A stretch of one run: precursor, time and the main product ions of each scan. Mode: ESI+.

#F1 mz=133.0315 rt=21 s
119.0351 999
107.0487 43
94.0398 85
92.0237 218
91.0533 76
86.0962 238

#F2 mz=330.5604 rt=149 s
282.0284 184
264.0173 218
256.0490 48
246.0072 215
238.0385 63
220.0272 89
206.0118 42
202.0172 137
190.0494 50
174.0231 40
163.0585 87
162.0542 999

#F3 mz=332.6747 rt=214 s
310.1525 61
253.1320 42
236.1054 49
225.1369 93
211.1302 175
210.1264 999
196.1112 41
195.1020 50
156.0795 76
131.0480 82
130.0640 59
121.0830 42
120.0801 419
107.0481 76
103.0536 149

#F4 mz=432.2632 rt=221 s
279.0961 57
274.0775 91
273.0744 999
267.1690 57
253.1533 119
251.1049 40
250.1419 165
237.1300 47
236.1268 144
215.1013 46
199.1793 54
187.1040 55
180.1011 93
163.0400 44
159.0908 65
153.0169 332
147.1124 45
147.0432 241
137.0587 104
136.0744 157
130.0849 46
123.0432 54
120.0787 68
86.0960 128

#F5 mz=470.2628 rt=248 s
470.2623 413
468.3036 141
347.1829 40
346.1813 176
345.1790 999
344.1709 119
285.1586 79
180.1012 182
166.0855 197
156.0759 283
126.0901 40
110.0701 161

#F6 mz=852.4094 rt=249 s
807.9957 79
780.3742 73
779.8804 176
779.3809 194
714.3332 55
713.8362 73
708.3083 45
705.3367 46
704.8242 63
657.2919 80
648.7881 46
648.2849 59
498.2880 42
480.2748 153
463.2662 66
462.2635 166
419.2321 97
337.2520 54
332.2146 87
245.1841 287
235.1164 130
207.1221 70
205.0886 108
204.0849 999
201.1214 126
186.0731 108
185.1279 106
173.1276 89
168.0637 167
157.1317 120
138.0543 191
132.1008 62
126.0539 790
104.0521 56
86.0956 148
84.0440 65

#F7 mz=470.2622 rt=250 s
470.2629 428
468.3020 349
347.1787 53
346.1819 252
346.1275 119
345.1792 999
344.1715 106
313.0697 86
301.0734 47
253.1927 67
245.1837 105
239.1759 49
227.1725 134
211.1436 69
199.1798 255
189.1244 45
185.1294 80
181.1024 69
180.1007 378
166.0846 172
159.0898 69
156.0762 276
147.1151 75
147.0794 45
137.0566 70
136.0749 131
131.0849 54
130.0510 61
126.0891 69
125.0682 55
123.0775 44
123.0411 47
120.0803 78
110.0711 98
86.0961 203
70.0638 45

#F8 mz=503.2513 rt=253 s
381.2143 55
381.1459 102
367.1700 60
366.1677 200
339.2049 136
287.1036 54
275.1732 260
275.1046 241
273.1297 195
272.1264 999
260.1262 185
256.1323 50
214.1213 192
154.0850 57
150.0902 165
138.0901 200
108.0798 55
107.0481 92

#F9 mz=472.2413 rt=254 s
469.3092 41
348.1501 58
347.1581 149
303.1681 144
181.1038 113
180.1008 999
168.0642 85
124.0744 49
86.0960 44

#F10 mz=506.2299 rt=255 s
400.2274 135
399.2254 503
382.1736 49
381.2153 61
339.2050 134
294.1876 92
293.1842 514
276.1750 68
275.1729 366
275.1461 189
274.1421 999
272.1268 155
256.1309 56
233.1622 52
214.1216 115
203.0792 50
180.1006 175
171.0900 92
169.1040 55
168.1009 646
166.0846 60
150.0897 65
144.0789 49
107.0482 127

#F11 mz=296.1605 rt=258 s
286.1607 207
285.1579 999
284.1475 89
283.1424 184
272.1483 50
271.1414 253
270.1347 184
269.1270 168
239.1526 67
226.1419 88
225.1374 267
213.1347 46
212.1280 218
211.1217 350
210.1131 43
180.0995 134
166.0847 80
164.0693 299
136.0737 182
126.0894 189
125.0814 137
124.0746 292
110.0590 182
96.0796 65
83.0850 136

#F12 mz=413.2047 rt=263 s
289.1243 170
288.1208 999
191.1050 55
179.0922 46
151.0738 318
126.0207 45

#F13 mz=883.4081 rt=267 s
883.4083 77
619.2512 75
618.2491 371
617.2450 999
590.2551 82
589.2509 208
493.1947 108
440.1868 144
439.1844 483
423.1611 42
422.1582 149
324.0928 160
323.0898 726
315.1321 147
298.1058 62
291.0638 44
267.1687 59
250.1423 76

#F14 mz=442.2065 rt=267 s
440.1874 50
439.1843 219
422.1589 169
394.1635 50
371.2529 68
353.2433 82
351.2277 43
324.0934 141
323.0901 802
315.1349 46
298.1059 97
297.1099 63
292.0687 48
291.0630 152
272.1261 136
268.1674 41
267.1669 310
265.0817 69
263.0709 53
256.0614 126
251.1457 102
250.1417 582
202.0541 44
201.0535 259
179.0675 185
145.1004 48
139.0686 43
138.0607 68
137.0583 999
121.0642 41
119.0848 44
72.0785 45

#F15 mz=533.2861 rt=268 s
533.2855 999
469.1185 39
451.1064 40
423.1212 32
410.2778 39
409.2749 171
408.2717 675
407.2871 135
372.1808 90
354.1711 47
349.1983 51
302.1476 45
247.1677 263
229.1576 102
219.1729 37
211.1473 103
201.1631 39
187.1457 34
180.1016 41
163.1123 54
162.1108 47
155.0811 109
149.0950 34
145.0998 66
144.1009 143
137.0954 32
135.1149 32
135.0782 41
131.0837 50
127.0872 33
126.0208 280
120.0796 44
119.0848 59
107.0848 45
95.0857 34
85.0281 125

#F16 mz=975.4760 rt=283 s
407.2780 47
391.2779 70
390.2705 253
389.2669 999
374.2756 251
373.2718 982
372.2595 95
371.2567 336
356.2653 179
355.2613 777
354.2494 82
353.2460 335
343.2621 64
335.2367 84

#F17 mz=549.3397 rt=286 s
549.3401 284
547.3261 109
473.3192 71
455.3106 75
426.2667 55
425.2633 199
424.2570 137
415.3188 137
398.3114 46
397.3090 123
379.2963 41
301.1842 209
300.1804 999
299.1732 855
180.1012 50

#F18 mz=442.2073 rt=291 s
439.1839 106
422.1576 118
389.2632 103
371.2545 268
353.2437 317
352.0878 131
351.0853 602
326.1073 120
325.1056 159
323.0901 124
318.1345 114
309.0719 145
308.0652 315
251.1722 126
250.1425 120
247.1189 133
245.1500 109
237.1027 98
211.1446 120
197.0753 106
193.0817 112
180.0984 235
178.0565 100
177.0535 604
168.1008 203
157.1005 114
151.0733 140
149.0573 117
147.1152 111
146.0308 117
145.0994 118
145.0286 323
137.0583 999
124.0756 111
123.0409 158
109.1002 124

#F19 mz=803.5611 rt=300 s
377.2659 42
373.2705 67
360.2581 108
359.2554 455
355.2612 77
342.2481 238
341.2451 999
323.2343 60

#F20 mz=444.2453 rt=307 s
444.2444 154
429.2303 43
279.1678 75
252.1768 85
251.1732 509
235.1441 56
207.1471 167
140.1057 176
139.0932 111
138.0898 999
124.0747 82
122.0588 206
120.0786 52
94.0630 43

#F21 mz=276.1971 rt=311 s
219.0542 309
202.0487 42
201.0440 999
173.0499 88
163.1468 100
121.1005 58
107.0838 76
97.1005 49
95.0850 81
93.0681 50
83.0855 50
81.0694 66

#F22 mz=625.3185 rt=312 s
625.3173 44
623.0266 281
622.0234 999
558.0117 43
540.0010 131
500.2337 76
482.2245 70
477.9848 43
464.2140 56

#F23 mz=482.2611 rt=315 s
463.2842 337
445.2544 142
427.2414 216
411.2870 198
383.3282 145
365.3192 124
353.2425 171
353.1973 323
335.1860 622
331.0806 185
317.1761 340
290.1902 149
289.1885 782
280.1130 124
245.1619 284
241.1917 150
188.1413 465
185.1319 135
176.1055 999
173.1308 122
169.1308 174
162.1107 252
161.1304 132
160.1126 224
160.0724 147
159.1146 180
158.0940 327
147.1167 145
145.0997 164
137.0578 127
123.0784 192
121.0997 152
119.0843 198
109.1004 124
95.0852 197
86.0960 249

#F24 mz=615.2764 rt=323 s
447.2068 270
446.2036 999
431.1829 88
404.1928 55
347.1555 42
335.1567 51
325.1487 112
313.1490 167
312.1403 51
311.1366 195
286.1609 82
285.1574 461
282.1290 44
281.1253 291
267.1105 156
253.1323 45
202.0836 69
180.1001 149
166.0835 154
164.0673 46
162.0537 45

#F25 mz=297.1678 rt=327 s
285.1566 53
181.1010 131
180.0999 971
168.0993 195
167.0871 112
166.0840 999
154.0737 43
150.0898 46
138.0893 96
131.0719 90
126.0895 148
124.0733 71
123.0429 46
121.0860 49
120.0800 76
108.0796 102
106.0644 42

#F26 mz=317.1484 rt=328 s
258.0605 49
242.0673 86
240.0522 179
224.0570 168
222.0421 265
206.0466 214
205.0346 40
204.0309 284
181.1041 112
180.1000 999
138.0892 88
124.0745 97
121.0863 57
120.0796 62

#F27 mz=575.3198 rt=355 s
412.2548 121
347.1751 66
320.1820 45
319.1812 266
300.1769 95
299.1722 502
272.1815 173
271.1778 999
229.1519 106
206.0972 65
172.1134 86
158.0940 93
124.1102 83
116.0691 63

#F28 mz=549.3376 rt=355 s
547.3554 53
449.2978 55
424.2560 124
423.1344 70
304.1692 68
303.1673 370
301.1825 54
300.1779 160
299.1729 244
267.1194 42
260.1829 70
259.1779 296
244.0398 72
197.0765 60
181.1036 139
180.0999 999
166.0830 63
164.0687 50
137.1140 80
136.1108 522
134.0963 47
124.0738 61
123.0786 49

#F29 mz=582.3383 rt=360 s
580.3476 65
579.3339 88
525.2416 52
356.2635 50
355.2645 52
335.2144 53
300.1395 62
299.1373 404
282.1279 59
281.1265 243
269.1255 74
267.1187 54
239.1181 93
223.0860 61
208.0589 54
197.0806 105
195.0994 77
193.0643 75
192.0623 513
190.0466 92
180.0992 95
175.0574 81
174.0525 453
162.0525 208
153.0161 91
147.1179 75
147.0621 185
146.0582 999
139.0722 50
135.1125 86
133.1007 70
123.0790 64
123.0400 74
121.1021 73
109.1004 99
97.0640 79

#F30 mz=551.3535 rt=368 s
426.2709 62
305.1824 40
301.1850 49
300.1802 51
259.1783 200
181.1025 114
180.1000 999
136.1103 249

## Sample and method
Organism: Mus musculus
Mass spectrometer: maXis
Preparation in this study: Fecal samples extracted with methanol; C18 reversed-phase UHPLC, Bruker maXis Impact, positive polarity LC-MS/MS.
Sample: material: feces; method: C18 RP-UHPLC, positive mode, maXis Impact; extract: methanol
Project: SEED Mouse Fecal
Tags: mouse, fecal, SEED
